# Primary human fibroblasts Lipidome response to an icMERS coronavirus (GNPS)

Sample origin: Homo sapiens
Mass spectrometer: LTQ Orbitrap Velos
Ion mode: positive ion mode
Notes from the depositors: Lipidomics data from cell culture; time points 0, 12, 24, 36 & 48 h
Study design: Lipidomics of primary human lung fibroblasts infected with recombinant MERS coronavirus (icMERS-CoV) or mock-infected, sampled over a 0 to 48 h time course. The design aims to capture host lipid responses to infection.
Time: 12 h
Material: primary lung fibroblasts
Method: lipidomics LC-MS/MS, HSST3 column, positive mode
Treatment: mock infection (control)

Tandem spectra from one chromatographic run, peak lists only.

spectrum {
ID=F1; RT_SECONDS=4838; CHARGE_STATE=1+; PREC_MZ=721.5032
m/z,Int.
184.0631,12
591.5429,11
595.5015,40
631.2899,9
633.5015,12
636.3810,11
647.6637,18
661.5894,27
663.5298,19
685.5925,10
702.7943,31
703.7577,100
704.8459,40
705.6846,13
}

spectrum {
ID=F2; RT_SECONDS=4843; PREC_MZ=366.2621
m/z,Int.
135.1173,6
151.1459,6
152.1666,6
223.0849,10
237.1830,6
279.3378,7
281.9379,6
308.3169,20
309.2712,10
332.2693,5
347.7110,6
348.3645,100
349.3581,50
356.9030,7
}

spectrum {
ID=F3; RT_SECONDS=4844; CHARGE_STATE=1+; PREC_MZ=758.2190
m/z,Int.
149.0449,53
167.0554,19
184.0733,100
221.0841,24
225.0427,25
239.0946,15
281.0513,38
285.0098,17
299.0619,72
341.0176,24
344.9763,23
355.0712,13
359.0286,49
415.0372,17
}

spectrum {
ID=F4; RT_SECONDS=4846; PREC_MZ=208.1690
m/z,Int.
166.1589,1
208.1695,100
}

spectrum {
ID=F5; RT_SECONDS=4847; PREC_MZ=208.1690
m/z,Int.
123.0593,43
138.1382,52
148.1616,24
148.9086,97
150.0600,29
157.1466,12
166.1039,94
166.9862,85
191.2086,100
}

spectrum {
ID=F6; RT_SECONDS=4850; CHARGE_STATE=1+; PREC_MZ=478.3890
m/z,Int.
102.1276,6
263.8992,5
304.9047,16
322.9153,39
360.8390,43
418.8538,4
419.8528,100
478.3938,7
}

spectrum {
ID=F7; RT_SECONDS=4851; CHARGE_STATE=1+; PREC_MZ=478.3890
m/z,Int.
360.7915,8
391.3074,10
392.9970,8
418.4442,22
419.2857,12
420.0548,16
421.3719,9
433.4972,8
437.1086,8
442.2641,9
443.4562,16
459.5005,9
460.4245,100
461.2859,62
}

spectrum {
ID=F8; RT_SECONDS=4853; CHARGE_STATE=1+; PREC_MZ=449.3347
m/z,Int.
141.1114,44
142.1227,47
143.1776,10
289.1759,24
290.2669,52
291.2539,46
308.1855,17
309.2376,18
389.3388,14
405.3058,9
413.2537,12
431.4196,100
432.3173,22
433.0774,14
}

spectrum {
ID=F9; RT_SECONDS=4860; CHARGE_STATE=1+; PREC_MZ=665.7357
m/z,Int.
552.4150,4
553.3848,13
608.5040,23
609.4779,100
630.6444,9
646.8581,56
647.8307,64
648.8174,24
}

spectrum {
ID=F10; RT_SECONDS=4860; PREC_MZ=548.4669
m/z,Int.
90.9777,52
97.1010,81
106.9294,61
107.1088,57
133.0856,100
201.0502,52
275.0485,51
306.1429,69
354.8227,66
381.3876,55
409.7719,54
496.9001,50
}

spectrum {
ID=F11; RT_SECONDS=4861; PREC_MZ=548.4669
m/z,Int.
416.9418,7
463.6528,7
471.5252,15
474.5711,13
475.4992,70
488.3045,20
489.3500,12
490.2265,14
491.4872,10
513.5287,8
526.1683,11
530.5385,100
531.5231,55
532.3843,7
}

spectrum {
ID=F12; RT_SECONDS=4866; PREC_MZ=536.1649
m/z,Int.
149.0449,43
167.0554,13
221.0842,10
223.0635,9
239.0948,7
281.0512,59
299.0619,100
341.0178,7
344.9764,14
359.0286,16
415.0367,56
417.8571,10
476.8701,21
503.1071,10
}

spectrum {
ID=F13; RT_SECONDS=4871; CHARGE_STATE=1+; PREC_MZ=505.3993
m/z,Int.
281.0567,9
283.1303,15
319.2448,6
343.2206,6
417.2347,18
419.7921,6
431.2592,11
445.3785,26
447.4894,14
469.4658,8
473.3891,7
487.5520,100
488.4799,19
497.0140,22
}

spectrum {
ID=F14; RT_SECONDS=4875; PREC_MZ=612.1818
m/z,Int.
149.0448,36
221.0842,34
223.0806,16
239.0950,23
285.0097,46
286.0097,17
287.0068,35
299.0619,29
301.0589,19
355.0698,62
356.0705,36
357.0676,100
402.9824,17
420.9925,14
}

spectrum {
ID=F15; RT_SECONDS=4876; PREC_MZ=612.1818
m/z,Int.
281.0587,7
283.0832,6
355.1128,58
356.1045,39
357.1186,100
371.2388,5
373.1695,7
579.1749,11
593.9382,7
594.7057,9
595.4677,11
}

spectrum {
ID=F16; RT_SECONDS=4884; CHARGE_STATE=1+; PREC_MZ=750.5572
m/z,Int.
364.3166,41
387.1277,23
390.3903,15
507.2965,12
592.7937,8
626.7568,15
652.4393,10
687.8048,10
690.5172,14
692.4279,9
714.6960,15
715.7233,10
732.6644,100
733.5654,20
}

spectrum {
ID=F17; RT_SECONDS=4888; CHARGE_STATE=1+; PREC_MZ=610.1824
m/z,Int.
149.0451,14
221.0845,25
239.0950,17
281.0513,11
285.0099,27
296.3313,12
297.3349,13
299.0621,23
352.3940,10
353.3978,14
355.0704,100
400.9848,11
415.0370,10
591.6639,21
}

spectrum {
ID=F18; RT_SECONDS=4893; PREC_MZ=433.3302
m/z,Int.
98.9843,100
208.9530,26
210.9500,33
320.9193,6
322.9162,4
}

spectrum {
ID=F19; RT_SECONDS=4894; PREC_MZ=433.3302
m/z,Int.
127.1403,10
141.0999,13
209.0303,6
210.9540,7
275.1954,24
289.1379,22
293.2772,8
319.0133,12
320.9835,100
321.9745,8
322.9826,77
323.9668,6
415.3104,21
416.3281,17
}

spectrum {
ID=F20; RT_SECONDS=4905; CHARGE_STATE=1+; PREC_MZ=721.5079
m/z,Int.
545.5901,10
577.4424,12
580.6385,10
595.5323,22
633.8436,15
636.5165,12
645.6515,13
661.5989,44
663.8252,13
685.8003,15
686.8568,11
703.6702,100
704.6548,69
705.5901,25
}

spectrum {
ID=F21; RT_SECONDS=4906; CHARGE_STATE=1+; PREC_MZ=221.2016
m/z,Int.
160.9265,2
165.0547,1
221.2010,100
}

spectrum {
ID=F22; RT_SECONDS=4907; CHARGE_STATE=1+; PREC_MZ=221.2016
m/z,Int.
123.1617,6
137.0322,6
161.0838,23
161.9865,8
162.9894,10
175.1550,10
179.2245,21
185.2337,13
193.2300,14
203.1376,100
204.0337,11
}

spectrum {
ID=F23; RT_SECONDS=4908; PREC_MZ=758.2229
m/z,Int.
149.0448,47
167.0554,15
184.0733,100
221.0841,23
225.0428,25
239.0945,18
281.0511,38
285.0099,14
299.0618,71
341.0179,23
344.9760,15
355.0693,26
359.0284,50
415.0367,29
}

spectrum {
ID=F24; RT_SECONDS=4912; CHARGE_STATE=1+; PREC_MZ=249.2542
m/z,Int.
118.1227,37
132.1383,100
}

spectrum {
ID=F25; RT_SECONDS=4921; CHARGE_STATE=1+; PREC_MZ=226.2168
m/z,Int.
86.1021,41
123.1408,10
141.1343,27
150.1131,21
166.1202,100
168.1846,4
184.1760,6
208.1951,27
209.2272,16
}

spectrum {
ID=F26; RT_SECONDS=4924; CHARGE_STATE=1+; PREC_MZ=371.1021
m/z,Int.
266.9985,11
281.0509,5
285.0095,100
299.0625,8
352.3925,12
355.0695,61
}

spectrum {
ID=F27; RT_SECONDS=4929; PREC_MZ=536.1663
m/z,Int.
149.0449,42
167.0555,13
221.0841,9
223.0635,9
239.0948,6
281.0512,59
299.0619,100
341.0178,8
344.9764,13
359.0286,16
415.0366,56
417.8574,12
476.8701,27
503.1073,9
}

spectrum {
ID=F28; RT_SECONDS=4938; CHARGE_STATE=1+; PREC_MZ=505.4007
m/z,Int.
221.7928,7
253.1668,7
281.1147,13
283.1562,26
367.4433,7
417.2575,10
429.3372,6
444.7297,9
445.4324,17
447.4637,17
463.3268,11
469.3945,9
487.4501,100
497.0208,32
}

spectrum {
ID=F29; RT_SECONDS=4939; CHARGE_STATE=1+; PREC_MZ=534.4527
m/z,Int.
282.2377,9
296.3287,9
343.3184,7
403.2868,8
446.4935,9
449.2936,13
474.1953,39
475.0119,33
476.4232,24
499.4204,13
515.5258,12
516.5312,100
517.4297,48
525.8280,8
}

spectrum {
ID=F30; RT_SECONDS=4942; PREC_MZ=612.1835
m/z,Int.
149.0448,34
221.0841,33
223.0804,13
239.0948,22
285.0094,41
286.0096,16
287.0066,32
299.0618,22
301.0583,21
355.0697,65
356.0700,40
357.0672,100
402.9825,17
417.0345,13
}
